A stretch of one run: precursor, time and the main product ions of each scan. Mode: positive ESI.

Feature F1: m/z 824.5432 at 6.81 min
strong (>30%): 824.543
weak (<5%): 255.231 256.233 595.330 820.593 821.593

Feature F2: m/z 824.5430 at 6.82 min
strong (>30%): 824.543
weak (<5%): 255.233 256.236 595.329 820.592

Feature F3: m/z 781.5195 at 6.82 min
strong (>30%): 779.513
medium (5-30%): 781.520

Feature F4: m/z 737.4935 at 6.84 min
strong (>30%): 735.487
medium (5-30%): 737.494

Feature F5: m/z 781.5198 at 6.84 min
strong (>30%): 779.513
medium (5-30%): 781.520

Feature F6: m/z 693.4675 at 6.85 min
strong (>30%): 691.461
medium (5-30%): 693.468

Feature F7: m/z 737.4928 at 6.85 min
strong (>30%): 735.488
medium (5-30%): 737.494

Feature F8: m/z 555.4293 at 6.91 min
strong (>30%): 255.232
medium (5-30%): 256.236 537.400 555.430
weak (<5%): 89.060 257.240 331.174 538.401

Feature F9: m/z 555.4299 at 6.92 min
strong (>30%): 255.232
medium (5-30%): 256.236 537.400 555.430
weak (<5%): 89.060 133.086 538.402

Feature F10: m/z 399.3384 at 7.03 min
strong (>30%): 83.085 97.102 113.059 113.093 121.066 121.101 125.070 125.131 137.133 141.070 155.088 157.153 173.097 193.202 197.181 211.209 217.191 225.218 233.230 237.143 254.247 255.230 269.195 317.323 318.322 325.252 335.318 339.268 363.300 364.311 379.275 381.308 383.327 397.149 397.236 397.284

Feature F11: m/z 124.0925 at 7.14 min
strong (>30%): 124.086
medium (5-30%): 124.040
weak (<5%): 123.091

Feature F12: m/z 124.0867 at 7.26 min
strong (>30%): 124.087
weak (<5%): 84.044

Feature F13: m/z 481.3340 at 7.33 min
strong (>30%): 283.263
medium (5-30%): 89.060 133.086 177.114 239.235 284.267 479.336
weak (<5%): 80.054 81.071 83.085 134.081 146.093 155.099 171.137 178.119 221.133 283.314 285.272 303.267 479.306

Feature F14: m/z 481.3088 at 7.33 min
strong (>30%): 283.264 481.307
medium (5-30%): 89.060 133.085 177.111 284.266
weak (<5%): 87.043 102.067 131.072 199.123 210.115 221.138 239.235 303.268 309.184 479.337

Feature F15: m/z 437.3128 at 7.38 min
strong (>30%): 89.059 98.983 133.084 283.264
medium (5-30%): 80.053 97.098 116.995 125.139 134.090 159.063 169.104 239.150 239.237 240.111 240.243 266.165 284.270 318.192 377.265 415.254 434.767 435.295
weak (<5%): 90.065 123.116 131.074 177.110 336.284 345.896 379.314 419.150 434.430

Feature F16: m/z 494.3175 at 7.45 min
strong (>30%): 133.085 177.111 283.261 309.280 494.313
medium (5-30%): 89.059 102.066 113.062 149.133 165.090 175.097 178.091 184.068 199.121 212.077 221.141 222.144 227.888 247.309 255.228 256.257 257.115 279.194 284.278 284.745 285.273 292.232 304.259 310.280 319.263 328.294 408.352 412.361 441.282 458.277 481.292

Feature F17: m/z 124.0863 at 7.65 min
strong (>30%): 124.087
medium (5-30%): 123.091
weak (<5%): 123.867

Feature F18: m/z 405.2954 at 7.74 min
strong (>30%): 405.296
medium (5-30%): 81.071 105.070 147.120 162.907 172.120 186.059 213.158 242.058 258.101 258.132 305.299 360.319 403.363
weak (<5%): 255.227 349.185

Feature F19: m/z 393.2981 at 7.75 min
strong (>30%): 393.300
medium (5-30%): 133.088 225.184 227.198 253.202 253.921 255.240 257.182 288.698 293.281 347.281 375.153 377.292 390.758
weak (<5%): 167.030 284.263 346.313 381.315

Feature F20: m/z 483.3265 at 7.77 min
strong (>30%): 481.348 483.329
medium (5-30%): 85.062 87.048 95.084 166.076 176.141 179.098 230.164 480.371 481.801
weak (<5%): 89.060 133.101 162.131 165.126 220.092 233.179 234.144 235.944 239.183 256.233 261.197 274.270 284.260 327.290 334.251 337.312 349.131 434.267 436.357 445.344 468.380 475.093

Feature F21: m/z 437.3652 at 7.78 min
strong (>30%): 98.985
medium (5-30%): 93.069 142.105 198.145 379.217 417.301 437.370
weak (<5%): 97.066 98.106 155.007 192.092 198.992 211.207 224.201 231.002 239.146 248.122 267.168 282.218 304.224 318.307 321.237 337.230 337.911 359.346 363.308 364.394 374.202 375.260 419.337

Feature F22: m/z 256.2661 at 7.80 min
strong (>30%): 256.263
medium (5-30%): 113.112 133.081 186.927 191.146 213.243 239.254
weak (<5%): 99.078

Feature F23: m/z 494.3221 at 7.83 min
strong (>30%): 494.318
medium (5-30%): 83.083 93.065 103.035 109.099 119.085 133.084 167.140 171.143 177.114 194.117 209.014 227.201 240.191 283.268 297.282 298.284 309.278 312.282 312.309 314.374 338.957 345.240 359.307 363.276 374.235 449.387 479.415 491.278 491.331
weak (<5%): 199.167 406.122 433.732 435.345 435.477 459.364

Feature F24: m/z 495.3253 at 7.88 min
strong (>30%): 311.295 495.323
medium (5-30%): 89.060 133.086 177.112 312.297
weak (<5%): 85.101 87.044 168.107 243.147 265.167 267.267 283.175 313.301

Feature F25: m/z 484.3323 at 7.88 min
strong (>30%): 311.294
medium (5-30%): 81.067 133.086 267.271 312.297 313.300 482.393
weak (<5%): 85.102 89.060 95.085 117.086 131.068 137.133 166.093 173.153 176.112 206.117 210.117 232.125 233.176 268.267 311.165 321.225 351.693 365.767 377.215 444.268 481.259 481.315 481.351 482.266

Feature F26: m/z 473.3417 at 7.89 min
strong (>30%): 311.295
medium (5-30%): 89.059 133.085 177.113 312.298
weak (<5%): 87.044 95.088 102.069 131.068 134.088 143.119 175.099 221.139 227.205 249.262 265.164 267.272 313.294 340.658 392.995 417.217 429.386 471.326

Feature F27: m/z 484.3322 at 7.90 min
strong (>30%): 311.294
medium (5-30%): 133.087 232.126 312.295
weak (<5%): 95.086 166.091 188.107 221.140 254.145 267.264 269.275 313.306 377.219 481.273 482.395

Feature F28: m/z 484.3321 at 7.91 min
strong (>30%): 311.294
medium (5-30%): 95.084 312.299 313.278 481.257 481.348 482.363 482.400
weak (<5%): 84.061 89.060 97.098 111.117 123.116 131.063 144.081 165.163 166.090 177.120 210.124 228.235 249.257 252.806 254.147 264.274 271.146 278.129 312.262 351.193 377.213 391.190 421.244 455.281

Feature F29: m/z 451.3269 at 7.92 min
strong (>30%): 311.295
medium (5-30%): 89.059 133.085 177.110 221.133 312.304 313.299 327.202
weak (<5%): 87.041 90.066 95.088 102.069 107.072 111.117 134.087 138.095 155.100 171.136 172.065 175.095 175.135 176.098 183.186 199.105 205.017 205.149 223.157 265.166 267.180 267.269 309.181 311.956 318.130 318.192 415.265 433.365

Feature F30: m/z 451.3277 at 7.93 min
strong (>30%): 89.059 133.085 177.115 311.294
medium (5-30%): 80.056 95.084 97.099 102.066 111.118 146.094 164.108 178.113 227.202 267.268 312.300 313.298 318.706 415.267 436.319
weak (<5%): 83.085 85.101 87.042 98.980 123.115 124.080 134.090 155.174 171.137 211.067 221.137 249.261 250.263 261.205 393.061 448.290 449.281

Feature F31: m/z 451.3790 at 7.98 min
strong (>30%): 89.059 98.980 117.092 123.123 151.151 281.205 311.296 335.329 336.330 395.333 409.156 409.861 434.386 451.375
medium (5-30%): 109.100 133.082 137.135 141.126 174.109 217.976 247.240 252.231 263.281 267.164 283.259 284.316 312.296 317.322 318.315 354.213 387.382 392.269 404.144

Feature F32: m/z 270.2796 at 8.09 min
strong (>30%): 270.276
medium (5-30%): 136.061 255.155
weak (<5%): 83.085 97.100 185.100 254.247

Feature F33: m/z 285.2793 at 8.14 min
strong (>30%): 285.280
medium (5-30%): 83.048 83.086 89.060 97.102 109.105 111.079 114.856 123.116 129.091 136.124 139.114 143.106 149.115 161.083 191.186 199.164 205.180 215.206 240.145 247.242 267.171 275.259 283.260
weak (<5%): 240.193

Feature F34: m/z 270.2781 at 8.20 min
strong (>30%): 270.282
medium (5-30%): 133.097 154.155 221.133 252.267

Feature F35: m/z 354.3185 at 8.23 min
strong (>30%): 331.302 354.319
medium (5-30%): 75.028 84.089 85.046 93.035 113.076 113.131 117.074 123.048 125.133 129.068 131.086 135.082 143.097 145.103 147.082 159.115 241.140 261.226 269.106 313.253 313.288 314.293 314.332 332.302 333.307 336.322 349.319
weak (<5%): 265.233 272.143 295.281 350.323

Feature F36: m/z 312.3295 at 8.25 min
strong (>30%): 312.328
medium (5-30%): 168.061 200.204 310.307

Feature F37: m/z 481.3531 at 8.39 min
strong (>30%): 481.350
medium (5-30%): 133.080 140.044 206.121 256.260 282.280 293.292 478.466
weak (<5%): 117.089 175.129 201.961 203.125 252.160 311.209 313.274 332.310 335.215 337.281 343.271 466.366 479.532

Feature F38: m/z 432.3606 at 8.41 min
strong (>30%): 98.984 191.106
medium (5-30%): 107.084 123.116 164.080 202.110 407.315 432.364
weak (<5%): 89.060 98.100 99.080 108.946 113.134 130.078 153.166 161.034 177.149 192.116 195.061 211.991 218.004 231.139 242.284 265.101 281.270 283.089 321.278 325.305 325.848 326.325 345.154 403.320 414.335 415.357 430.370

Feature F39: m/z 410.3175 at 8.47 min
strong (>30%): 410.316
medium (5-30%): 83.021 83.085 95.048 123.116 128.055 133.102 135.116 151.072 152.082 153.082 163.147 169.036 179.092 189.087 191.107 191.179 205.201 213.172 219.136 233.228 238.100 245.170 257.157 275.183 285.186 341.251 363.756 365.092 379.314 387.347 394.351 408.292 408.361

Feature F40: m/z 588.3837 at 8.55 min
strong (>30%): 227.200 588.387
medium (5-30%): 85.067 87.042 117.098 131.036 133.088 166.127 228.202 233.168 293.114 310.309 352.246 467.391 585.434 585.900 586.409 586.848
weak (<5%): 97.100 109.103 121.094 123.118 168.104 189.076 240.163 251.043 255.232 291.214 294.314 319.117 399.278 425.136 465.417 487.335 525.409 565.381

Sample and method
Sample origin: Homo sapiens
Acquired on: maXis
Study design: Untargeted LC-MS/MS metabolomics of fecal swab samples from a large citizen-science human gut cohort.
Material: feces
Extract: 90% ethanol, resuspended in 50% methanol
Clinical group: unhealthy (not otherwise specified)
Data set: AmericanGut3K dataset
